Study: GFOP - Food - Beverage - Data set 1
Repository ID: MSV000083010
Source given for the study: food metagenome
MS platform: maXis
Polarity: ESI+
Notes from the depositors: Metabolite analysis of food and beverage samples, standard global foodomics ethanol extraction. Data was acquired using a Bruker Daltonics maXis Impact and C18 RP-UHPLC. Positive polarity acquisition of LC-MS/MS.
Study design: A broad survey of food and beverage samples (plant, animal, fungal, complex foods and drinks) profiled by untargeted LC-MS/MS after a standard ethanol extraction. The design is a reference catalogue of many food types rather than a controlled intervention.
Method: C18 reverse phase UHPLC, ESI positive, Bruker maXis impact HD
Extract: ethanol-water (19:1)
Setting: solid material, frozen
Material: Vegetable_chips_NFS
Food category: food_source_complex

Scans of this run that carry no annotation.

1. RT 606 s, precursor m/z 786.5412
86.099[1]
117.092[1]
125.000[2]
175.134[1]
184.074[100]
185.076[5]
389.252[2]
447.292[3]
505.336[2]
563.378[3]
621.420[2]
679.465[1]
786.538[73]

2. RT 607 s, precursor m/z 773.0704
87.046[5]
99.080[11]
115.077[13]
117.092[35]
157.101[16]
157.124[20]
175.134[36]
184.073[100]
185.076[7]
186.123[18]
197.114[5]
233.175[18]
313.199[17]
331.212[17]
371.241[10]
389.252[45]
390.254[10]
445.276[5]
447.291[44]
448.295[10]
503.322[7]
505.333[38]
506.340[14]
545.369[7]
561.360[10]
563.376[39]
564.380[13]
619.403[8]
621.421[31]
622.425[13]
677.446[6]
679.458[33]
680.462[8]
735.486[5]
737.503[22]
738.508[9]

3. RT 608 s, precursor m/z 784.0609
117.092[2]
125.001[1]
157.121[1]
175.133[2]
184.073[100]
185.077[4]
186.124[1]
233.175[1]
371.237[1]
389.253[3]
447.292[3]
448.295[1]
505.331[3]
506.340[1]
563.376[3]
603.536[1]
621.418[2]
679.464[2]
737.504[2]

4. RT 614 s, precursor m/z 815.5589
117.091[1]
157.101[2]
157.123[2]
184.074[34]
185.077[3]
186.120[2]
244.166[1]
284.813[1]
331.208[2]
389.252[3]
447.288[3]
503.324[1]
505.337[3]
563.377[3]
564.369[2]
621.419[4]
622.431[1]
629.534[1]
631.572[1]
633.574[3]
634.592[1]
679.457[2]
680.466[1]
737.497[2]
764.186[1]
764.858[1]
795.542[2]
796.554[1]
813.695[1]
815.560[100]

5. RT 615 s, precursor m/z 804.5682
87.047[3]
99.082[5]
115.077[4]
117.093[20]
137.109[3]
157.104[8]
157.124[5]
175.133[17]
184.073[100]
185.079[9]
186.125[11]
233.173[6]
244.164[4]
291.215[5]
313.197[4]
331.207[7]
371.243[3]
389.252[15]
390.253[6]
447.295[25]
448.299[8]
503.326[4]
505.336[18]
563.377[14]
564.370[4]
621.417[16]
622.422[4]
626.596[4]
679.460[16]
680.453[5]
737.502[9]
738.505[3]
750.584[5]
795.544[11]
796.533[4]
802.680[3]

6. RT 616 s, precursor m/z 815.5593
99.081[1]
115.077[1]
117.092[3]
157.102[1]
157.122[1]
175.133[2]
184.073[14]
185.079[1]
186.123[2]
215.146[1]
233.173[1]
331.211[1]
389.251[2]
429.285[1]
445.270[1]
447.292[3]
448.293[1]
503.326[1]
504.324[1]
505.333[3]
506.340[1]
563.379[2]
564.383[1]
621.419[2]
622.413[1]
629.534[1]
630.563[1]
633.583[2]
634.588[1]
679.458[2]
680.475[1]
737.499[1]
738.501[1]
795.541[2]
815.560[100]

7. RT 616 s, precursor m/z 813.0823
115.077[7]
117.093[10]
157.103[13]
157.124[9]
175.134[29]
184.074[100]
185.082[8]
186.124[37]
215.146[15]
233.176[9]
244.169[8]
273.184[10]
331.215[11]
371.240[8]
389.251[24]
447.295[32]
448.292[10]
505.335[43]
506.345[10]
561.352[8]
563.376[26]
564.372[13]
621.420[30]
622.426[10]
626.584[11]
627.582[11]
629.542[8]
679.465[31]
680.466[11]
737.503[18]
738.489[8]
750.578[15]
751.578[11]
795.545[17]
809.656[10]
810.648[14]

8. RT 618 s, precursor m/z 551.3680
494.014[5]
551.369[100]

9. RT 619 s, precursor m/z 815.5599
99.082[1]
117.090[2]
157.104[1]
157.121[1]
175.134[2]
184.073[4]
186.125[1]
215.145[1]
233.173[1]
244.168[1]
331.214[1]
389.252[3]
445.279[1]
447.293[3]
448.298[1]
505.332[3]
506.340[1]
563.376[2]
564.378[1]
621.418[3]
622.423[1]
633.586[1]
679.459[2]
680.459[1]
737.501[2]
738.508[1]
795.540[1]
796.550[1]
815.560[100]

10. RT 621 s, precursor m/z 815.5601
117.092[1]
157.103[1]
175.133[1]
184.074[5]
186.126[1]
233.175[1]
244.165[1]
313.200[1]
331.210[1]
389.249[2]
390.259[1]
447.292[3]
503.325[1]
505.338[2]
506.336[1]
563.378[3]
564.376[1]
619.394[1]
621.418[2]
622.423[1]
633.590[1]
679.460[2]
680.464[1]
737.508[1]
738.517[1]
795.546[1]
813.683[1]
815.559[100]

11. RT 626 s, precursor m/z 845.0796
117.091[2]
175.135[2]
186.122[3]
233.174[3]
284.812[2]
389.259[3]
447.296[2]
505.333[3]
506.345[2]
563.375[4]
564.384[2]
621.416[4]
622.386[1]
659.599[6]
660.591[3]
680.484[2]
737.495[2]
738.509[2]
795.539[3]
845.082[100]

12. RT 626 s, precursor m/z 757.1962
117.092[6]
157.099[7]
175.134[9]
184.073[100]
185.074[5]
186.124[9]
313.196[6]
342.214[5]
351.224[7]
380.253[5]
389.251[5]
409.268[9]
409.766[5]
438.293[17]
438.788[6]
447.299[8]
467.308[12]
467.807[8]
495.326[5]
496.329[6]
496.829[8]
497.328[5]
505.342[4]
524.340[4]
525.353[10]
554.875[7]
563.386[4]
583.400[5]
583.895[7]
679.462[4]
737.508[5]

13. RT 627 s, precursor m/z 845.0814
99.081[1]
117.093[2]
157.104[1]
157.122[1]
175.135[2]
186.124[1]
215.142[1]
233.172[1]
389.249[2]
447.300[4]
448.293[1]
505.333[4]
563.376[4]
619.395[1]
621.419[3]
622.419[1]
659.596[2]
660.602[1]
679.461[2]
680.460[1]
737.506[2]
738.505[1]
795.542[1]
796.544[1]
843.568[1]
845.083[100]

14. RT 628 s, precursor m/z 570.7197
389.244[3]
505.335[3]
563.381[4]
570.718[100]

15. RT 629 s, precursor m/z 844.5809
117.092[2]
157.106[1]
175.132[1]
186.124[3]
206.139[1]
215.146[1]
233.173[1]
244.166[1]
273.189[1]
302.206[1]
313.201[1]
331.212[1]
389.254[2]
390.255[1]
447.294[3]
505.334[3]
506.335[1]
563.376[4]
564.383[1]
621.418[3]
622.425[1]
659.594[1]
679.461[3]
680.458[1]
737.503[2]
738.506[1]
795.544[2]
842.109[1]
844.580[100]

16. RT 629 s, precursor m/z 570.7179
117.091[2]
155.079[2]
203.093[3]
204.087[2]
313.194[2]
331.212[2]
380.243[3]
389.257[2]
438.287[1]
447.294[3]
448.297[2]
505.352[1]
563.371[2]
567.361[1]
570.717[100]

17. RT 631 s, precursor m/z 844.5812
117.091[2]
157.106[1]
175.133[1]
186.124[1]
233.176[1]
244.165[1]
273.185[1]
313.201[1]
331.209[1]
371.243[1]
389.250[2]
447.294[3]
448.296[1]
505.334[3]
506.341[1]
563.374[2]
564.382[1]
621.418[3]
622.421[1]
659.595[1]
679.459[2]
680.467[1]
737.501[2]
738.504[1]
795.543[1]
796.556[1]
844.580[100]

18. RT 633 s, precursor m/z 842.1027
99.082[20]
117.091[55]
157.107[24]
175.133[26]
177.119[15]
186.126[70]
215.146[16]
233.175[26]
234.177[12]
244.167[29]
302.209[22]
313.199[21]
331.211[26]
332.213[12]
371.243[14]
389.252[80]
390.255[26]
447.293[100]
448.294[25]
503.321[12]
505.332[79]
506.338[19]
561.355[12]
563.376[99]
564.379[30]
621.416[90]
622.419[25]
679.462[95]
680.463[31]
737.499[61]
738.501[14]
795.538[35]
796.543[12]

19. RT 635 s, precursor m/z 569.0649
203.091[82]
310.317[77]
389.251[100]
447.296[85]

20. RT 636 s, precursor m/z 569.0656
203.097[85]
284.812[100]
310.297[71]
327.342[75]
389.251[79]
409.267[85]
448.295[74]

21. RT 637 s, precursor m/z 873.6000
99.081[3]
117.097[2]
184.072[5]
186.125[6]
233.173[2]
284.000[2]
331.213[2]
389.253[3]
447.291[3]
563.377[2]
621.422[4]
679.451[3]
795.537[3]
853.586[2]
873.602[100]

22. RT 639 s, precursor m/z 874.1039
81.033[1]
99.083[1]
115.077[1]
117.091[2]
157.108[2]
175.131[1]
184.073[2]
186.127[2]
190.902[2]
215.145[1]
233.172[2]
244.168[1]
273.185[1]
291.217[1]
331.223[1]
389.256[3]
390.258[1]
429.282[1]
447.293[4]
505.339[4]
561.361[1]
563.376[3]
621.414[4]
622.424[1]
679.461[4]
680.470[1]
703.586[1]
737.499[2]
738.511[1]
764.506[1]
795.534[2]
796.543[1]
853.585[2]
872.601[2]
874.103[100]

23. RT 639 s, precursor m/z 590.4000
174.072[2]
203.052[3]
380.245[2]
505.330[3]
563.373[2]
587.551[3]
590.399[100]

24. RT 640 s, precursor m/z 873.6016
99.084[1]
117.091[1]
157.105[2]
157.123[1]
175.133[2]
186.125[2]
190.898[1]
215.144[1]
233.174[1]
244.166[1]
313.200[1]
331.215[1]
389.250[3]
390.253[1]
447.295[2]
448.297[1]
487.324[1]
505.338[3]
506.334[1]
563.376[2]
564.376[1]
621.418[3]
622.423[1]
679.458[3]
680.462[1]
703.589[1]
735.487[1]
737.499[2]
738.504[1]
795.543[2]
796.542[1]
853.589[1]
854.598[1]
871.126[1]
871.626[1]
873.601[100]

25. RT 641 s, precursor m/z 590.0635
313.201[1]
380.240[1]
389.256[3]
409.264[1]
447.292[3]
467.304[2]
496.336[1]
505.337[4]
563.380[3]
590.065[100]

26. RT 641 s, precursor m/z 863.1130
99.082[24]
115.077[21]
117.093[75]
157.103[35]
157.121[42]
175.133[62]
186.124[37]
206.141[13]
215.147[18]
233.175[44]
244.166[16]
291.215[17]
313.200[19]
331.209[24]
371.244[16]
389.251[63]
390.252[14]
447.293[80]
448.298[23]
505.334[100]
506.338[27]
561.360[15]
563.375[72]
564.382[22]
619.401[15]
621.419[96]
622.421[23]
677.440[14]
679.462[76]
680.471[26]
737.500[77]
738.501[26]
795.542[58]
796.550[19]
853.586[36]
854.592[15]

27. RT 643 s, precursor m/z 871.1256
87.045[14]
99.082[31]
115.077[18]
117.092[78]
157.102[37]
157.124[32]
175.134[42]
177.120[15]
186.125[70]
206.140[25]
215.144[41]
233.176[37]
244.163[21]
273.188[22]
291.217[15]
313.202[19]
331.213[15]
389.251[64]
390.253[17]
447.293[100]
448.297[16]
505.336[97]
506.337[15]
563.375[77]
564.378[41]
621.418[100]
622.425[43]
679.460[80]
680.461[35]
737.502[61]
738.511[36]
795.546[61]
796.552[19]
853.579[32]
854.583[14]
871.127[19]

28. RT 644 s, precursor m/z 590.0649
117.092[1]
155.081[1]
174.072[1]
249.063[1]
313.202[1]
331.204[1]
351.225[1]
371.242[1]
380.245[1]
389.251[2]
409.268[2]
409.767[1]
438.286[2]
438.788[1]
447.295[2]
448.297[1]
467.312[1]
487.329[1]
496.326[1]
503.317[1]
505.334[2]
506.341[1]
525.848[1]
563.377[2]
587.542[1]
590.065[100]

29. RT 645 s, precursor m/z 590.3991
117.092[1]
313.201[1]
331.209[1]
351.225[1]
380.244[1]
380.749[1]
389.249[1]
409.263[1]
409.768[1]
438.288[1]
438.785[1]
447.292[3]
448.301[1]
467.307[1]
496.328[1]
505.335[2]
554.383[1]
563.374[2]
564.387[1]
587.541[1]
590.398[100]

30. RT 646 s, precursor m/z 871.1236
99.082[38]
115.079[25]
117.092[86]
157.104[42]
157.122[52]
175.132[54]
186.124[71]
206.140[15]
215.145[31]
233.176[36]
244.167[29]
273.188[24]
313.196[27]
331.210[22]
389.252[78]
390.254[15]
429.285[16]
447.292[86]
448.298[21]
487.324[17]
503.321[19]
505.332[92]
506.340[21]
563.375[93]
564.381[30]
621.420[100]
622.420[41]
679.460[84]
680.460[27]
737.507[79]
738.505[36]
795.542[71]
796.556[20]
853.590[32]
854.588[21]
871.119[20]

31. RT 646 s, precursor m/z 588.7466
117.094[35]
174.072[28]
175.135[17]
186.123[23]
232.113[44]
313.197[29]
331.209[36]
342.223[24]
351.230[23]
371.244[29]
380.248[32]
380.751[17]
389.248[60]
409.264[36]
409.770[16]
447.295[99]
458.303[17]
467.302[22]
496.330[35]
503.320[17]
505.335[75]
525.344[23]
525.853[17]
558.017[100]
563.361[40]
564.374[23]
586.053[36]

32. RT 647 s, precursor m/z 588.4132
99.081[14]
117.091[14]
157.104[16]
175.130[17]
186.126[15]
203.091[16]
313.199[31]
331.212[27]
371.238[22]
380.248[31]
380.746[25]
389.248[61]
409.265[24]
409.773[14]
438.282[17]
447.293[100]
448.298[17]
505.335[70]
506.335[15]
525.348[14]
558.020[76]
563.382[51]
586.045[27]

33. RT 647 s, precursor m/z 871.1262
99.082[19]
115.078[13]
117.091[45]
157.104[18]
157.122[26]
175.134[54]
184.074[18]
186.125[41]
206.144[13]
215.146[22]
233.174[27]
244.159[17]
273.185[15]
313.197[18]
331.212[27]
389.252[50]
429.281[20]
447.294[100]
448.294[13]
505.335[78]
506.338[29]
563.379[85]
564.375[27]
619.399[14]
621.420[83]
622.421[45]
679.460[77]
680.466[34]
703.588[13]
737.504[59]
738.504[20]
739.512[15]
795.539[47]
796.539[20]
853.586[30]
854.595[20]

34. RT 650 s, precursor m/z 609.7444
371.242[3]
389.252[3]
408.255[3]
438.288[5]
505.330[3]
609.748[100]

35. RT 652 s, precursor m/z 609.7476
186.124[1]
325.321[1]
351.229[1]
380.246[2]
389.250[3]
409.269[1]
429.282[1]
438.293[2]
447.292[2]
467.315[2]
467.799[1]
496.328[1]
505.336[3]
506.341[1]
525.351[1]
545.369[1]
563.384[1]
564.383[1]
603.419[1]
607.528[1]
609.746[100]

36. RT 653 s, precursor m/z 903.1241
99.082[1]
117.091[2]
157.124[1]
175.134[1]
186.125[2]
190.902[1]
206.139[1]
215.146[1]
233.176[1]
244.166[1]
273.190[1]
313.198[1]
331.212[1]
389.254[2]
447.294[2]
505.337[4]
506.335[1]
563.379[3]
564.378[1]
621.418[3]
622.414[1]
679.456[3]
680.464[1]
737.505[4]
738.501[1]
795.542[2]
796.548[1]
853.584[1]
854.597[1]
900.641[1]
901.146[1]
901.609[2]
903.125[100]

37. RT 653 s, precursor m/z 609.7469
117.092[1]
157.110[1]
175.134[1]
186.128[1]
215.147[1]
313.195[1]
371.241[1]
380.243[1]
380.747[1]
389.251[2]
390.257[1]
409.272[1]
429.285[1]
438.287[2]
438.786[1]
447.290[2]
448.294[1]
467.313[1]
467.812[1]
496.331[1]
505.331[2]
563.379[3]
564.378[1]
609.746[100]

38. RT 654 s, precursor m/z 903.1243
99.081[1]
117.092[3]
157.103[1]
157.125[1]
175.134[2]
177.118[1]
186.125[2]
206.142[1]
215.147[1]
233.176[1]
244.164[1]
389.252[2]
447.291[2]
448.296[1]
505.330[2]
506.335[1]
563.376[3]
564.386[1]
621.417[3]
622.418[1]
679.458[3]
680.461[1]
737.503[2]
738.502[1]
795.545[2]
796.548[1]
853.585[1]
854.591[1]
900.146[1]
900.639[1]
901.145[1]
903.125[100]

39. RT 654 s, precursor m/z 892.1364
99.082[28]
115.076[30]
117.092[100]
157.104[45]
157.122[44]
175.133[82]
177.119[17]
186.125[67]
206.141[15]
215.145[22]
233.174[47]
313.198[17]
331.209[25]
371.241[14]
389.251[77]
429.281[15]
447.295[90]
448.299[31]
487.320[16]
503.320[19]
505.335[88]
506.342[29]
561.359[19]
563.377[99]
564.379[22]
621.417[92]
622.423[35]
677.444[18]
679.460[97]
680.465[26]
737.502[71]
738.506[28]
795.546[69]
796.547[25]
853.585[43]
854.591[23]

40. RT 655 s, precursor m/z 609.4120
117.092[1]
175.133[1]
186.124[1]
313.199[1]
331.207[1]
371.244[1]
380.245[1]
389.252[2]
409.269[2]
409.773[1]
429.281[1]
437.285[1]
438.291[2]
438.784[1]
447.292[2]
448.298[1]
467.307[1]
496.329[1]
503.314[1]
505.331[2]
525.351[1]
563.375[2]
564.383[1]
609.412[100]
